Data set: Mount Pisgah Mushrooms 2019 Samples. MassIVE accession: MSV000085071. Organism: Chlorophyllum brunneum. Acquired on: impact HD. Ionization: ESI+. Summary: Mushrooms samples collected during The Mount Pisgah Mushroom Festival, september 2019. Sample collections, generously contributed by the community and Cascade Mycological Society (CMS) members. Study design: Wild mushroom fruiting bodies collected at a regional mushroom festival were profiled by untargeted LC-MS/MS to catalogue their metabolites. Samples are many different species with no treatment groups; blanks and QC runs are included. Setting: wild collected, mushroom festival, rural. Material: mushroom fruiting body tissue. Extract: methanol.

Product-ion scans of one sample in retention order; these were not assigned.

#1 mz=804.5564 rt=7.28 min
146.9577 100
599.5048 17
621.4863 68
622.4899 35
623.4992 15
745.4833 49
746.4799 23
747.4890 15
749.5142 16
804.5546 63

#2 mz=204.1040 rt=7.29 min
69.0369 8
84.9975 9
88.0076 5
98.0667 39
102.0246 8
116.0795 5
144.0769 6
158.0939 100
188.0188 7

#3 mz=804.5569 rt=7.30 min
146.9574 100
184.0524 15
599.5036 25
621.4850 83
622.4911 30
623.4998 16
625.5155 28
745.4813 61
746.4859 24
804.5556 79

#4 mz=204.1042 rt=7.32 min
69.0368 7
84.9965 10
98.0667 51
102.0241 10
107.0225 8
115.0245 6
147.0478 6
156.1513 10
158.0943 100
188.0226 15

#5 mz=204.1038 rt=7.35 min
69.0367 6
70.0322 6
84.9969 8
98.0667 50
102.0252 11
116.0401 12
158.0950 100
163.0094 9
176.0934 6
188.0171 8

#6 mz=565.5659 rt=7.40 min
281.2824 17
282.2662 97
283.2701 19
299.2936 25
309.3146 18
310.2996 100
311.3036 28
327.3264 26
328.3276 8
565.5638 10

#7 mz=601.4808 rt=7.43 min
105.0416 3
155.0450 1
181.0586 1
269.1256 2
274.2663 1
299.2918 1
319.2130 10
321.2259 3
599.5016 7
601.4796 100

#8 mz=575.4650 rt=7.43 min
81.0378 6
95.0562 9
109.0724 6
235.1112 7
279.2215 15
282.2624 6
319.2116 14
573.4354 8
573.4921 17
575.4630 100

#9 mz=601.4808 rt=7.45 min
95.0538 2
105.0401 2
123.0155 2
181.0610 2
282.2697 2
319.2137 15
320.2187 5
599.3528 1
599.4966 2
601.4793 100

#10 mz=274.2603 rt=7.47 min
88.0443 6
91.0209 4
106.0559 4
155.0607 4
254.2332 12
256.2477 27
272.1806 4
274.2600 100

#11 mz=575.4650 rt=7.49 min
264.2540 20
265.2563 7
282.2665 42
283.2695 8
300.2759 12
319.2145 17
536.4985 8
554.5124 23
555.5167 7
575.4632 100

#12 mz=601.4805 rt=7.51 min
137.1067 1
153.0281 1
261.1331 1
319.2133 13
320.2173 3
365.0981 1
598.5203 1
599.3375 2
599.5027 5
601.4791 100

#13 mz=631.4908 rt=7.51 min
107.0578 4
275.2219 4
303.2188 11
319.2146 11
375.2404 6
571.4979 5
629.4255 6
629.4820 13
629.5484 12
631.4905 100

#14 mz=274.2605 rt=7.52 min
70.0297 5
102.0618 9
106.0583 9
179.0635 4
191.0652 9
204.0795 5
254.2324 9
256.2485 18
257.2569 7
274.2595 100

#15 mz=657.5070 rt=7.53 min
179.1214 2
303.2194 3
319.2144 4
339.2738 2
340.2825 1
341.1945 2
375.2393 3
376.2468 2
655.4903 30
657.5070 100

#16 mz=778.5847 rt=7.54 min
184.0523 67
207.9787 6
778.5837 100

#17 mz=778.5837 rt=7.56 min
184.0524 28
185.0552 1
207.9794 1
778.5836 100

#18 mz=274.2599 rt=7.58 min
105.0382 4
106.0565 6
117.0441 5
150.0750 4
218.0912 4
230.1244 7
230.2317 8
255.2377 5
256.2472 14
274.2597 100

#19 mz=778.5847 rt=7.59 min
184.0526 100
207.9799 7
778.5848 79

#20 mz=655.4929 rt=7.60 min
282.2668 6
299.2969 3
317.1988 4
319.2118 9
373.2255 4
375.2375 4
653.3420 3
653.3990 4
653.4745 3
655.4917 100

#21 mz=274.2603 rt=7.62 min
88.0437 7
105.0412 5
106.0573 11
117.0423 4
191.0642 5
212.2208 4
230.2285 5
254.2320 8
256.2477 12
274.2597 100

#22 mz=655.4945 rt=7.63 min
123.0134 6
282.2634 7
317.1961 15
319.2135 6
373.2270 9
375.2394 6
588.5115 6
596.4963 10
653.4579 5
655.4913 100

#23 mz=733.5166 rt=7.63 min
154.9876 9
184.0528 14
239.2201 9
263.2213 6
575.5026 100
576.5054 49
577.5110 13
637.4816 13
638.4880 7
731.6086 7

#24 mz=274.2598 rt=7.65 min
70.0357 4
88.0455 12
102.0639 3
106.0578 4
191.0640 6
204.0739 4
233.1139 3
254.2310 4
256.2502 13
274.2613 100

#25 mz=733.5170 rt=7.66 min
109.0732 6
184.0499 10
263.2245 7
575.5016 100
576.5057 34
577.5084 9
637.4777 8
730.5272 6
730.5969 8
731.5784 7

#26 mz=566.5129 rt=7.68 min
96.0501 6
133.0735 7
259.2273 10
272.2409 15
276.2548 100
277.2579 21
282.2655 17
294.2702 9
310.2967 20
530.4884 7

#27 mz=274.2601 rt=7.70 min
70.0325 4
88.0435 4
106.0572 7
129.0436 4
191.0643 4
230.2294 3
256.2480 27
274.2601 100

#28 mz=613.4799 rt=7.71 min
281.2841 4
282.2628 14
299.2919 4
310.2972 7
333.2303 18
334.2345 5
565.5663 7
611.3046 5
611.4879 5
613.4779 100

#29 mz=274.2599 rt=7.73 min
102.0607 6
105.0434 4
106.0585 9
191.0654 7
212.2275 3
230.1208 5
231.1096 4
254.2318 5
256.2496 20
274.2596 100

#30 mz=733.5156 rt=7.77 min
184.0529 10
239.2187 6
245.2113 5
437.1880 5
575.5032 100
576.5084 49
577.5093 10
597.4899 8
637.4904 7
731.5689 9

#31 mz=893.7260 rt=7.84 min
293.1975 4
317.1936 3
319.2114 8
539.2370 5
613.4767 4
614.4926 3
637.4856 7
717.4511 4
891.7104 56
893.7261 100

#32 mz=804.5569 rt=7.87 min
146.9581 100
575.5093 23
599.5063 24
621.4833 44
622.4928 21
623.4992 17
625.5201 27
745.4783 47
746.4879 22
804.5583 62

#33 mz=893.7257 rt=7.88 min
317.2014 5
319.2119 7
575.5157 3
597.4789 4
611.4652 4
613.4774 8
637.4807 7
891.6127 4
891.7062 50
893.7243 100

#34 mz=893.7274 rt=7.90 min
220.0904 4
317.1920 3
319.2147 3
575.5113 4
611.4649 5
637.4814 4
717.4465 3
891.5988 3
891.7144 38
893.7254 100

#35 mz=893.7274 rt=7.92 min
317.1971 5
319.2142 7
575.5002 4
613.4739 5
615.4897 3
637.4759 10
638.4778 3
717.4515 3
891.7102 39
893.7275 100

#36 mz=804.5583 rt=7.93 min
132.0750 21
146.9574 100
599.5053 23
621.4857 43
622.4905 23
625.5164 25
745.4783 55
746.4802 21
749.5112 23
804.5552 64

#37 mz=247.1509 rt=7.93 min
118.9455 6
124.0592 100
148.0607 14
160.0564 7
165.0935 8
179.0018 6
189.0950 5

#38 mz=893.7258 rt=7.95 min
317.1976 3
319.2108 8
575.5165 5
597.4836 4
613.4807 6
635.4592 4
637.4894 4
717.4555 5
891.7120 28
893.7267 100

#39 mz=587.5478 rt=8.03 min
191.0204 2
193.0662 2
343.2093 2
584.2675 2
584.3625 2
584.4719 2
585.3351 1
585.4496 7
585.5240 4
587.5476 100

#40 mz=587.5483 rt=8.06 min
176.0401 2
197.0576 4
253.0934 2
306.2616 4
313.1553 2
341.1902 2
584.4843 2
585.4576 2
585.5106 6
587.5486 100

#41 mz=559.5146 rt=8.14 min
123.0535 2
138.0422 2
162.0273 2
181.0625 5
263.9404 2
427.2897 2
557.3500 3
557.4049 2
557.4856 3
559.5156 100

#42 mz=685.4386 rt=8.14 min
209.0592 5
409.1734 5
571.4725 12
575.4979 5
614.4810 6
683.3050 7
683.4257 6
683.5438 6
683.6271 9
685.4363 100

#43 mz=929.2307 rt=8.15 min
356.0640 12
637.4777 19
739.4252 12
743.4564 11
760.4796 10
925.7332 24
926.7112 13
926.7860 8
927.6830 11
929.2303 100

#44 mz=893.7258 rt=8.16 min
317.1976 4
319.2153 9
575.5087 4
598.4909 2
613.4804 6
614.4788 3
637.4849 6
638.4828 3
891.7104 20
893.7253 100

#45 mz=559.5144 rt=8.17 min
176.0430 4
179.0452 2
237.0925 5
252.9577 3
309.1187 3
311.2790 3
501.2876 3
557.2892 4
557.4390 4
559.5148 100

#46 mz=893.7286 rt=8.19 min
317.1963 3
319.2137 8
598.4944 3
613.4808 7
614.4802 3
637.4876 4
639.4985 3
640.4987 4
891.7135 11
893.7287 100

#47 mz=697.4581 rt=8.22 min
120.9391 24
575.5049 74
576.5079 24
597.4849 100
598.4888 38
639.4965 92
640.4973 39
694.5433 82
695.4682 48
695.5441 47

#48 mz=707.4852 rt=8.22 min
495.2617 7
551.3264 9
552.3314 5
607.3882 10
639.4959 100
640.4999 43
641.5033 13
663.4615 9
664.4595 6

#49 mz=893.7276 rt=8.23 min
210.0375 3
301.2072 3
319.2191 7
597.4908 5
613.4798 5
637.4816 7
638.4792 5
639.4921 6
891.7139 16
893.7264 100

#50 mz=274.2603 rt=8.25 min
70.0302 3
88.0453 4
105.0404 4
106.0569 4
205.0786 3
218.0916 4
230.1257 3
256.2473 19
257.2497 5
274.2592 100

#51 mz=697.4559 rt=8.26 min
80.9156 36
82.9129 9
120.9377 10
575.5007 38
576.5037 16
597.4886 47
598.4849 15
639.4965 100
640.5025 50
695.4567 25

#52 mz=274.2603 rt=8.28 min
83.0534 3
88.0447 11
102.0616 5
106.0578 10
230.1220 3
230.2325 5
254.2310 4
256.2479 10
257.2568 3
274.2598 100

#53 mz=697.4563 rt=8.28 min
80.9153 24
120.9391 10
433.2271 8
575.5017 23
597.4827 37
598.4907 14
639.4950 100
640.4982 41
641.5025 8
695.4647 23

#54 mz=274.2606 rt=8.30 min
88.0438 7
91.0224 3
102.0621 4
106.0573 11
117.0423 3
218.0927 4
254.2334 6
256.2474 20
257.2514 7
274.2607 100

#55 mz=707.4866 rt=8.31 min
495.2632 11
551.3295 14
607.3983 9
608.3966 8
639.4966 100
640.5011 46
641.5021 15
663.4529 10
664.4584 6

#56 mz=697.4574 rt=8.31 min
80.9163 19
120.9387 14
575.5044 42
576.5076 23
597.4844 61
598.4932 28
599.4975 11
639.4978 100
640.4971 41
695.4669 22

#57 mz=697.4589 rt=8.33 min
80.9157 13
575.5016 28
576.5057 10
597.4867 45
598.4891 19
639.4968 100
640.5012 42
641.5002 9
695.4626 18
697.4488 9

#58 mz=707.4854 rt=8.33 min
495.2624 8
496.2623 4
551.3272 12
607.3951 10
608.3920 6
639.4968 100
640.5007 43
641.5047 11
663.4539 8
664.4537 5

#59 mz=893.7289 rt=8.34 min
280.0785 4
282.0714 2
319.2164 5
597.4796 3
613.4837 3
637.4793 7
639.4993 6
640.5089 4
891.7070 9
893.7251 100

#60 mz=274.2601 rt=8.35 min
88.0451 11
102.0625 6
106.0579 5
115.0262 4
205.0809 4
212.2186 5
254.2353 8
256.2497 26
272.1335 5
274.2605 100

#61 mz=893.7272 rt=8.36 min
319.2118 6
597.4775 3
613.4761 5
614.4827 2
637.4774 6
638.4879 2
639.4925 5
890.6592 2
891.7101 10
893.7267 100

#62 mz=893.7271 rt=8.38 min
319.2135 9
335.2492 2
575.5034 2
597.4943 3
598.4918 2
613.4749 5
637.4805 6
638.4844 2
891.7108 10
893.7277 100

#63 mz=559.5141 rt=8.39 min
140.0435 2
162.0247 2
184.9593 2
197.0553 2
223.0797 2
372.0589 2
447.1941 2
557.4082 2
557.4988 12
559.5147 100

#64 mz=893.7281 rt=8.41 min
319.2137 7
575.4978 3
597.4829 4
613.4797 4
614.4775 3
637.4773 8
638.4868 4
639.5018 2
891.7174 9
893.7255 100

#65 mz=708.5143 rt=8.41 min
317.1943 13
439.2006 15
495.2607 67
496.2679 23
551.3265 80
552.3297 35
607.3910 100
608.3933 46
663.4545 74
664.4562 45

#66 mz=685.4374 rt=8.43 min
547.4713 1
685.4373 100

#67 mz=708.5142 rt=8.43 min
439.1972 14
495.2631 73
496.2659 26
551.3275 100
552.3308 38
607.3903 97
608.3947 39
609.3953 9
663.4540 68
664.4575 38

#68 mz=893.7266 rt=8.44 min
319.2135 4
575.5025 3
597.4882 3
613.4877 2
637.4831 7
638.4808 2
685.4432 2
763.4313 3
891.7110 11
893.7251 100

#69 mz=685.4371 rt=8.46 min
685.4370 100

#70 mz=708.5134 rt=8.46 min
439.1975 13
495.2624 73
496.2662 24
551.3261 100
552.3301 37
607.3918 100
608.3937 47
663.4548 83
664.4584 43
665.4595 9

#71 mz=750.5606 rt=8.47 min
86.0655 17
88.0810 54
495.2617 62
496.2661 17
551.3261 85
552.3300 34
607.3911 95
608.3926 43
663.4553 100
664.4566 43

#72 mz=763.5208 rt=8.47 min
101.0410 100
102.0449 6
102.0987 8
104.0778 21
305.2385 6
575.4998 7
602.5184 5
662.4913 8
663.4946 16
761.4806 8

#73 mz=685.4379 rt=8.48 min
685.4378 100

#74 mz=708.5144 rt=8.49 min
439.1981 15
495.2630 78
496.2672 24
551.3274 100
552.3310 37
607.3912 97
608.3936 44
609.3973 10
663.4550 80
664.4584 43

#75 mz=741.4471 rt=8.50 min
124.9104 6
142.9230 5
461.1994 40
462.2016 9
495.2661 3
551.3271 5
607.3904 4
663.4587 4
685.4318 3
741.4461 100

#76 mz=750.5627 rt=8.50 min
88.0811 76
495.2626 65
496.2635 23
551.3281 99
552.3293 41
607.3901 99
608.3943 49
663.4550 100
664.4592 51
750.5643 14

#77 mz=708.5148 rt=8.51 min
439.1987 15
495.2629 92
496.2670 30
551.3273 100
552.3309 42
607.3917 99
608.3949 46
663.4553 78
664.4590 42
665.4606 9

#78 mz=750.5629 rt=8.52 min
88.0811 62
495.2628 58
496.2662 19
551.3286 88
552.3296 31
607.3919 94
608.3964 45
663.4559 100
664.4582 51
750.5580 10

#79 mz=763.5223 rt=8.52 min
101.0416 100
102.0439 4
102.0989 11
104.0417 5
104.0782 10
607.3964 5
663.4975 9

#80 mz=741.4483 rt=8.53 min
124.9114 5
142.9232 5
461.1995 35
462.2041 10
495.2625 5
551.3265 6
607.3933 6
663.4544 5
664.4586 4
741.4476 100

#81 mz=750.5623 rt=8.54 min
88.0810 67
495.2622 66
496.2667 20
551.3267 95
552.3301 31
607.3906 100
608.3936 41
663.4555 89
664.4583 49
665.4622 11

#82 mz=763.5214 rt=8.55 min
101.0416 100
102.0435 4
102.0986 12
104.0409 4
104.0779 10
551.3268 4
663.4997 14
664.4955 6
761.4767 6

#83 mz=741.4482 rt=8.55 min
124.9110 6
142.9233 5
461.1986 40
462.2045 8
495.2657 3
551.3261 4
599.5031 2
607.3931 2
663.4559 2
741.4474 100

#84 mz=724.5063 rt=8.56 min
495.2619 12
551.3270 13
601.5102 8
607.3909 12
623.4935 12
663.4534 9
685.4367 100
686.4410 40
687.4438 7
721.4719 6

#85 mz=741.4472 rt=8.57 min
124.9111 5
142.9234 5
461.1991 41
462.2029 10
599.5031 3
741.4464 100

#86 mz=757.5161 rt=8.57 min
95.0545 4
154.9859 5
245.2106 5
263.2219 13
337.2637 9
599.5032 100
600.5059 47
601.5111 10
663.4956 5

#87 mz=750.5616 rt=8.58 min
88.0812 50
495.2607 59
496.2662 29
551.3293 82
552.3323 31
607.3875 84
608.3955 39
663.4537 100
664.4597 38
750.5616 13

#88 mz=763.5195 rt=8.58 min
101.0415 100
104.0785 14
305.2348 12
461.1991 8
602.5166 13
603.5317 11
641.5184 8
663.4970 47
664.5028 18
761.4743 16

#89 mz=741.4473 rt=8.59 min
124.9103 5
142.9239 7
461.1987 43
462.2020 10
463.2060 2
599.5053 2
741.4468 100

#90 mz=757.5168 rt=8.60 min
263.2234 14
337.2638 9
599.5027 100
600.5062 51
601.5090 11
663.4949 5

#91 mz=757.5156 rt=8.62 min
81.0386 5
95.0559 7
154.9861 6
245.2111 4
263.2221 15
337.2629 10
599.5020 100
600.5057 46
601.5123 12
663.4971 6

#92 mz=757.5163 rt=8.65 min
95.0553 4
245.2102 4
263.2221 15
337.2625 7
599.5034 100
600.5053 42
601.5137 9
663.4940 4

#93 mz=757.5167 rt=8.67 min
95.0544 7
154.9883 5
175.1267 4
263.2216 19
264.2288 4
337.2630 9
599.5021 100
600.5079 50
601.5098 10
663.4971 5

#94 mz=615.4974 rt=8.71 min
155.0819 2
181.0639 5
282.2673 11
299.2917 10
481.2036 3
559.4982 4
612.4056 2
613.3616 3
613.5181 4
615.4951 100

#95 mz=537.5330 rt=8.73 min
281.2809 17
282.2658 100
283.2685 18
299.2942 23
300.2960 6

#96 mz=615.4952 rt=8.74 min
179.0831 3
195.0780 4
281.2840 3
282.2668 15
283.2706 4
299.2950 7
559.5178 4
613.4019 4
613.5581 9
615.4951 100

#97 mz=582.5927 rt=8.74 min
281.2820 27
282.2661 100
283.2687 25
299.2936 50
300.2957 11
537.5352 19
538.5354 10

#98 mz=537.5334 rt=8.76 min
281.2808 18
282.2663 100
283.2702 21
299.2919 19

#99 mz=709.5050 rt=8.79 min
317.1970 12
495.2620 26
551.3275 36
552.3288 12
599.5054 21
607.3904 36
641.5121 100
642.5153 47
663.4564 23
664.4593 13

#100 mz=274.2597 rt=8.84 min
70.0312 3
88.0430 9
102.0645 4
106.0571 8
191.0643 4
230.1279 3
233.1141 4
254.2303 3
256.2479 19
274.2600 100
